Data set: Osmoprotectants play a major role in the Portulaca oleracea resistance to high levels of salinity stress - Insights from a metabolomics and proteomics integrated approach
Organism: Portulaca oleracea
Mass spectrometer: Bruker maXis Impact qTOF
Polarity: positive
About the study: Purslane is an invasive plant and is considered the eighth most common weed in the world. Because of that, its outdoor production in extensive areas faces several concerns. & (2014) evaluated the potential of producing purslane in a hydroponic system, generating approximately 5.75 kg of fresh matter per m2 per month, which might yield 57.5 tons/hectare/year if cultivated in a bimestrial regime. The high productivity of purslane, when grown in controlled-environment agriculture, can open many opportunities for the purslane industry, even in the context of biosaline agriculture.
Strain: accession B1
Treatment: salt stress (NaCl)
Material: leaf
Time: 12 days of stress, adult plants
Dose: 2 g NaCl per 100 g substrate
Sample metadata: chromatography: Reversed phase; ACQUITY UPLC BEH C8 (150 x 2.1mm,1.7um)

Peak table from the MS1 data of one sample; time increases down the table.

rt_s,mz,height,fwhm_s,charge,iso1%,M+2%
513,96.5,1.2e3,2,-,-,-
513,314.1,2.0e3,3,-,-,-
514,219.1,2.0e3,3,-,-,-
514,974.3,1.4e3,2,-,-,-
514,237.1,2.5e3,4,-,-,-
514,211.1,1.2e3,2,-,-,-
516,347.1,1.9e3,2,-,-,-
516,473.2,2.3e3,3,-,-,-
516,189.1,1.9e3,2,-,-,-
517,96.0,1.4e3,1,-,-,-
518,369.1,1.7e3,4,-,-,-
518,96.5,1.2e3,3,-,-,-
519,223.1,3.1e3,4,-,-,-
520,420.2,1.6e3,3,-,-,-
521,845.3,1.2e3,2,-,-,-
522,864.2,2.0e3,4,-,-,-
522,501.2,1.7e3,3,-,-,-
523,285.2,2.7e3,4,-,-,-
523,610.3,1.8e3,3,-,-,-
524,269.1,1.5e3,3,-,-,-
527,267.1,2.2e3,4,-,-,-
528,249.1,1.5e3,7,-,-,-
529,227.1,1.4e3,2,-,-,-
529,105.0,1.6e3,6,-,-,-
530,324.2,3.0e3,4,-,-,-
530,245.1,2.3e3,4,-,-,-
530,439.1,3.0e3,4,-,-,-
530,720.3,2.8e3,3,-,-,-
530,123.1,2.6e3,4,-,-,-
530,165.1,2.0e3,3,-,-,-
530,823.3,2.5e3,3,-,-,-
530,436.2,2.4e3,3,-,-,-
531,175.1,2.9e3,3,-,-,-
531,203.1,2.1e3,2,-,-,-
531,135.1,1.7e3,3,-,-,-
531,151.1,1.5e3,3,-,-,-
531,193.1,1.3e3,3,-,-,-
531,441.2,2.1e3,4,-,-,-
531,401.2,1.8e3,3,-,-,-
532,119.1,1.6e3,9,-,-,-
536,322.2,1.6e3,2,-,-,-
536,96.5,1.5e3,3,-,-,-
537,340.2,3.2e3,6,-,-,-
537,96.0,1.2e3,4,-,-,-
538,354.2,2.8e3,3,-,-,-
538,359.1,1.4e3,3,-,-,-
539,249.1,2.2e3,3,-,-,-
539,231.0,1.9e3,3,-,-,-
539,127.0,1.4e3,3,-,-,-
539,504.3,1.7e3,2,-,-,-
540,361.1,1.8e3,2,-,-,-
541,695.3,1.7e3,3,-,-,-
542,177.1,3.0e3,12,-,-,-
543,441.2,1.4e3,2,-,-,-
543,119.1,1.7e3,9,-,-,-
543,249.1,1.3e3,2,-,-,-
544,97.0,1.3e3,4,-,-,-
545,251.1,1.7e3,5,-,-,-
546,119.1,1.6e3,11,-,-,-
546,693.3,1.2e3,2,-,-,-
546,96.0,1.7e3,7,-,-,-
546,742.3,1.6e3,2,-,-,-
549,339.1,2.3e3,4,-,-,-
549,725.3,1.9e3,2,-,-,-
550,274.2,3.1e3,5,-,-,-
550,378.2,2.7e3,4,-,-,-
550,526.2,1.7e3,3,-,-,-
550,498.3,1.6e3,1,-,-,-
551,343.1,2.7e3,4,-,-,-
551,301.2,1.9e3,4,-,-,-
551,448.2,1.5e3,3,-,-,-
551,149.0,2.0e3,53,-,-,-
552,324.2,2.3e3,3,-,-,-
552,251.1,1.8e3,3,-,-,-
554,695.3,1.1e3,3,-,-,-
555,538.2,1.7e3,5,-,-,-
556,209.2,1.7e3,3,-,-,-
557,249.1,2.3e3,5,-,-,-
558,231.0,1.8e3,4,-,-,-
558,119.1,1.9e3,5,-,-,-
558,409.1,1.9e3,3,-,-,-
558,647.2,1.5e3,2,-,-,-
559,526.2,2.0e3,7,-,-,-
559,413.2,1.6e3,3,-,-,-
559,463.2,2.0e3,4,-,-,-
559,567.2,1.6e3,4,-,-,-
560,225.1,1.7e3,20,-,-,-
561,105.0,1.6e3,10,-,-,-
563,366.2,2.9e3,3,-,-,-
563,371.1,1.3e3,3,-,-,-
564,149.0,1.9e3,22,-,-,-
565,339.1,2.1e3,8,-,-,-
567,177.1,1.8e3,3,-,-,-
567,579.2,2.7e3,5,-,-,-
570,225.1,1.6e3,7,-,-,-
571,119.1,1.7e3,21,-,-,-
572,272.2,1.4e3,3,-,-,-
573,450.2,2.5e3,3,-,-,-
574,471.2,1.1e3,3,-,-,-
574,235.1,1.9e3,3,-,-,-
575,105.0,1.4e3,3,-,-,-
576,753.3,1.4e3,3,-,-,-
577,677.3,1.5e3,3,-,-,-
577,569.3,1.4e3,2,-,-,-
577,415.2,1.4e3,3,-,-,-
577,339.1,1.6e3,4,-,-,-
578,695.3,2.9e3,3,-,-,-
578,693.3,1.8e3,4,-,-,-
580,552.2,1.4e3,3,-,-,-
580,725.3,2.6e3,4,1,54,-
581,746.3,2.3e3,4,-,-,-
581,225.1,1.8e3,15,-,-,-
581,203.0,1.1e3,3,-,-,-
582,324.2,1.8e3,2,-,-,-
585,693.3,2.3e3,5,-,-,-
586,538.2,1.7e3,3,-,-,-
588,97.0,1.7e3,14,-,-,-
588,96.5,1.4e3,3,-,-,-
589,225.1,1.4e3,6,-,-,-
589,105.0,1.9e3,12,-,-,-
590,221.2,2.9e3,4,-,-,-
590,365.2,1.7e3,2,-,-,-
590,195.1,1.6e3,2,-,-,-
591,153.1,2.6e3,9,-,-,-
591,457.1,1.9e3,3,-,-,-
591,522.3,2.6e3,4,-,-,-
591,249.1,1.9e3,8,-,-,-
591,149.0,1.7e3,36,-,-,-
591,527.2,1.7e3,2,-,-,-
591,436.2,1.6e3,4,-,-,-
591,119.1,1.6e3,1,-,-,-
591,239.2,1.5e3,2,-,-,-
592,96.5,1.6e3,3,-,-,-
593,442.2,1.9e3,5,-,-,-
597,659.3,1.7e3,3,-,-,-
598,98.5,1.2e3,6,-,-,-
598,186.1,1.6e3,4,-,-,-
599,225.1,1.6e3,8,-,-,-
601,276.2,2.2e3,3,-,-,-
601,362.2,2.5e3,4,-,-,-
603,98.5,1.4e3,5,-,-,-
605,552.2,1.5e3,3,-,-,-
605,96.5,1.6e3,7,-,-,-
605,357.1,1.2e3,2,-,-,-
605,725.3,2.8e3,4,-,-,-
606,103.1,2.3e3,49,-,-,-
606,225.1,1.8e3,35,-,-,-
607,119.1,1.5e3,7,-,-,-
610,538.2,1.5e3,3,-,-,-
611,105.0,1.5e3,4,-,-,-
613,119.1,1.5e3,4,-,-,-
614,435.1,2.4e3,4,-,-,-
615,97.0,2.0e3,27,-,-,-
616,142.0,2.0e3,32,-,-,-
616,96.5,1.5e3,3,-,-,-
616,339.1,2.1e3,4,-,-,-
616,563.2,1.3e3,3,-,-,-
616,108.5,1.3e3,4,-,-,-
617,585.2,1.4e3,2,-,-,-
617,580.2,1.4e3,3,-,-,-
617,119.1,1.8e3,4,-,-,-
617,163.0,1.6e3,2,-,-,-
617,186.0,1.3e3,11,-,-,-
624,119.1,1.5e3,6,-,-,-
625,99.5,1.3e3,3,-,-,-
626,96.5,1.9e3,5,-,-,-
628,108.5,1.4e3,2,-,-,-
628,149.0,1.3e3,1,-,-,-
629,119.1,1.7e3,13,-,-,-
631,99.5,1.5e3,3,-,-,-
632,203.0,1.6e3,5,-,-,-
633,149.0,1.4e3,3,-,-,-
634,541.2,2.4e3,3,-,-,-
635,526.2,1.7e3,3,-,-,-
635,542.2,1.8e3,3,-,-,-
635,186.0,1.2e3,2,-,-,-
636,105.0,1.3e3,4,-,-,-
636,194.1,3.0e3,16,-,-,-
639,96.5,1.8e3,14,-,-,-
642,160.0,1.1e3,2,-,-,-
647,103.1,2.0e3,11,-,-,-
653,119.1,1.2e3,5,-,-,-
655,870.4,1.6e3,3,-,-,-
656,119.1,1.8e3,12,-,-,-
656,218.0,1.2e3,3,-,-,-
657,103.1,1.7e3,3,-,-,-
658,574.3,1.8e3,2,-,-,-
659,594.3,2.3e3,4,-,-,-
659,96.5,1.9e3,11,-,-,-
660,108.5,1.6e3,11,-,-,-
660,599.2,2.4e3,5,-,-,-
660,578.2,1.8e3,4,-,-,-
660,615.2,1.5e3,3,-,-,-
662,105.0,1.7e3,7,-,-,-
662,160.0,1.3e3,7,-,-,-
663,149.0,1.6e3,6,-,-,-
663,203.0,1.8e3,37,-,-,-
667,225.1,1.4e3,11,-,-,-
667,396.2,1.8e3,2,-,-,-
668,160.0,1.8e3,11,-,-,-
668,119.1,1.7e3,7,-,-,-
671,203.1,2.2e3,18,-,-,-
673,149.0,1.9e3,10,-,-,-
673,96.5,1.8e3,6,-,-,-
675,225.1,1.5e3,7,-,-,-
675,692.4,1.5e3,2,-,-,-
676,249.1,2.6e3,4,-,-,-
676,284.1,3.1e3,6,-,-,-
676,231.0,1.6e3,2,-,-,-
676,595.3,1.5e3,3,-,-,-
676,339.1,1.6e3,3,-,-,-
677,441.1,2.4e3,5,-,-,-
677,177.1,2.0e3,4,-,-,-
677,357.1,1.9e3,3,-,-,-
677,394.2,1.5e3,2,-,-,-
681,186.0,1.9e3,30,-,-,-
681,119.1,1.3e3,5,-,-,-
682,88.0,1.7e3,9,-,-,-
682,149.0,1.7e3,4,-,-,-
682,218.0,1.3e3,5,-,-,-
684,96.5,1.6e3,14,-,-,-
684,225.1,1.4e3,2,-,-,-
685,98.0,1.1e3,3,-,-,-
686,160.0,1.5e3,10,-,-,-
689,322.2,2.4e3,5,-,-,-
690,105.0,2.1e3,35,-,-,-
692,119.1,1.5e3,7,-,-,-
692,103.1,1.7e3,41,-,-,-
693,160.0,1.5e3,4,-,-,-
694,218.0,1.7e3,3,-,-,-
695,149.0,1.5e3,10,-,-,-
695,98.0,1.6e3,3,-,-,-
696,244.2,1.2e3,3,-,-,-
697,708.4,2.5e3,4,-,-,-
698,119.1,1.6e3,5,-,-,-
699,159.0,1.4e3,3,-,-,-
701,106.0,1.1e3,2,-,-,-
702,160.0,1.5e3,2,-,-,-
706,98.0,1.7e3,6,-,-,-
708,119.1,1.4e3,9,-,-,-
708,225.1,1.4e3,4,-,-,-
708,109.5,1.2e3,3,-,-,-
709,106.0,1.5e3,2,-,-,-
709,149.0,1.5e3,3,-,-,-
711,159.0,1.3e3,3,-,-,-
711,160.0,2.3e3,91,-,-,-
711,132.0,1.2e3,5,-,-,-
713,98.0,1.7e3,6,-,-,-
714,149.0,1.8e3,2,-,-,-
715,225.1,1.3e3,4,-,-,-
716,149.0,1.7e3,4,-,-,-
716,106.0,1.7e3,2,-,-,-
717,119.1,1.5e3,3,-,-,-
717,724.4,1.7e3,3,-,-,-
720,98.0,1.3e3,4,-,-,-
720,218.0,1.7e3,16,-,-,-
721,105.0,1.7e3,20,-,-,-
722,203.0,2.6e3,70,-,-,-
723,96.5,1.9e3,48,-,-,-
726,103.1,2.3e3,31,-,-,-
727,132.0,1.4e3,4,-,-,-
728,159.0,1.3e3,6,-,-,-
728,225.1,1.3e3,1,-,-,-
728,218.0,1.8e3,10,-,-,-
731,119.1,1.9e3,13,-,-,-
731,225.1,1.3e3,3,-,-,-
731,149.0,1.2e3,8,-,-,-
732,132.0,1.3e3,3,-,-,-
734,201.0,1.3e3,3,-,-,-
738,706.4,1.3e3,3,-,-,-
739,225.1,1.4e3,7,-,-,-
740,103.1,1.7e3,12,-,-,-
741,132.0,1.6e3,5,-,-,-
742,119.1,1.6e3,6,-,-,-
743,469.2,1.5e3,2,-,-,-
743,221.2,1.2e3,2,-,-,-
743,203.2,1.5e3,4,-,-,-
744,186.0,2.6e3,94,-,-,-
746,218.0,1.6e3,9,-,-,-
747,159.0,1.5e3,1,-,-,-
748,103.1,1.6e3,3,-,-,-
748,149.0,2.3e3,10,-,-,-
749,96.5,2.2e3,81,-,-,-
750,159.0,1.7e3,2,-,-,-
751,132.0,1.5e3,8,-,-,-
752,119.1,1.5e3,10,-,-,-
754,240.2,2.3e3,5,-,-,-
755,343.3,2.8e3,4,-,-,-
756,211.2,2.8e3,11,-,-,-
757,266.2,1.3e3,7,-,-,-
757,175.1,3.0e3,11,-,-,-
757,103.1,1.6e3,14,-,-,-
758,119.1,1.2e3,5,-,-,-
760,105.0,2.2e3,35,-,-,-
761,100.5,1.6e3,12,-,-,-
762,88.0,1.2e3,3,-,-,-
762,142.0,2.8e3,87,-,-,-
763,225.1,1.8e3,7,-,-,-
763,132.0,1.8e3,5,-,-,-
767,103.1,1.4e3,3,-,-,-
767,119.1,1.2e3,1,-,-,-
768,100.5,2.4e3,5,-,-,-
769,149.0,1.4e3,9,-,-,-
769,159.0,1.2e3,5,-,-,-
772,218.0,1.4e3,19,-,-,-
772,132.0,1.3e3,4,-,-,-
772,103.1,1.3e3,3,-,-,-
773,102.1,1.2e3,5,-,-,-
775,254.2,2.6e3,4,-,-,-
777,103.1,1.5e3,3,-,-,-
779,225.1,1.7e3,5,-,-,-
780,132.0,1.5e3,8,-,-,-
783,119.1,1.2e3,3,-,-,-
783,105.0,2.3e3,31,-,-,-
783,132.0,1.4e3,3,-,-,-
786,114.0,2.4e3,98,-,-,-
788,149.0,1.8e3,11,-,-,-
788,132.0,1.7e3,4,-,-,-
788,225.1,1.3e3,7,-,-,-
788,158.2,1.4e3,3,-,-,-
789,102.1,1.5e3,5,-,-,-
793,107.0,1.4e3,3,-,-,-
793,226.2,1.5e3,4,-,-,-
794,111.0,1.5e3,5,-,-,-
794,264.0,1.8e3,3,-,-,-
794,482.1,1.7e3,2,-,-,-
795,345.1,3.2e3,3,-,-,-
795,323.1,2.7e3,4,-,-,-
795,436.1,1.5e3,3,-,-,-
795,158.2,1.3e3,4,-,-,-
795,394.1,1.6e3,4,-,-,-
797,160.0,1.5e3,4,-,-,-
798,287.1,1.7e3,2,-,-,-
798,100.1,1.7e3,5,-,-,-
799,769.2,1.2e3,4,-,-,-
800,149.0,1.9e3,8,-,-,-
802,144.0,1.6e3,9,-,-,-
803,194.1,2.9e3,25,-,-,-
804,158.2,1.3e3,7,-,-,-
804,233.9,1.3e3,2,-,-,-
806,160.0,1.8e3,5,-,-,-
806,203.0,1.2e3,4,-,-,-
808,162.0,1.5e3,5,-,-,-
809,371.3,2.4e3,4,-,-,-
809,694.4,2.3e3,3,-,-,-
809,225.1,1.4e3,13,-,-,-
809,353.3,2.6e3,4,-,-,-
809,179.1,2.1e3,3,-,-,-
810,149.0,1.4e3,8,-,-,-
810,105.0,2.0e3,23,-,-,-
810,233.9,1.4e3,3,-,-,-
813,186.0,1.2e3,3,-,-,-
813,149.0,1.6e3,7,-,-,-
813,160.0,1.5e3,7,-,-,-
814,86.5,1.5e3,4,-,-,-
814,304.3,2.5e3,5,-,-,-
816,394.1,2.4e3,4,-,-,-
816,282.0,1.9e3,3,-,-,-
816,158.2,1.5e3,13,-,-,-
817,538.0,1.9e3,3,-,-,-
817,225.1,1.7e3,7,-,-,-
817,264.0,1.6e3,3,-,-,-
817,345.1,2.3e3,4,-,-,-
819,256.3,1.6e3,3,-,-,-
820,160.0,1.4e3,4,-,-,-
821,162.0,1.3e3,2,-,-,-
822,256.3,1.5e3,6,-,-,-
823,86.5,1.4e3,2,-,-,-
823,256.3,1.7e3,5,-,-,-
824,158.2,1.8e3,5,-,-,-
824,149.0,1.2e3,2,-,-,-
827,162.0,1.6e3,4,-,-,-
829,452.2,1.2e3,1,-,-,-
830,96.5,1.4e3,4,-,-,-
833,114.0,2.0e3,3,-,-,-
835,112.0,1.3e3,5,-,-,-
836,162.0,2.0e3,18,-,-,-
836,453.2,2.0e3,25,-,-,-
836,96.5,1.5e3,6,-,-,-
838,142.0,1.2e3,6,-,-,-
838,225.1,1.5e3,10,-,-,-
839,86.5,1.5e3,3,-,-,-
839,259.9,1.3e3,2,-,-,-
840,124.1,1.3e3,4,-,-,-
840,149.0,1.7e3,5,-,-,-
841,195.1,2.2e3,4,-,-,-
842,133.9,1.2e3,3,-,-,-
842,99.0,1.6e3,4,-,-,-
843,185.0,1.4e3,3,-,-,-
843,134.0,1.2e3,3,-,-,-
843,100.0,1.3e3,4,-,-,-
844,97.5,1.3e3,2,-,-,-
847,114.0,1.3e3,5,-,-,-
847,263.9,1.8e3,12,-,-,-
848,256.9,2.5e3,24,-,-,-
848,233.9,2.4e3,31,-,-,-
848,284.9,1.8e3,18,-,-,-
848,245.9,1.6e3,10,-,-,-
848,99.0,1.5e3,5,-,-,-
850,117.0,1.4e3,4,-,-,-
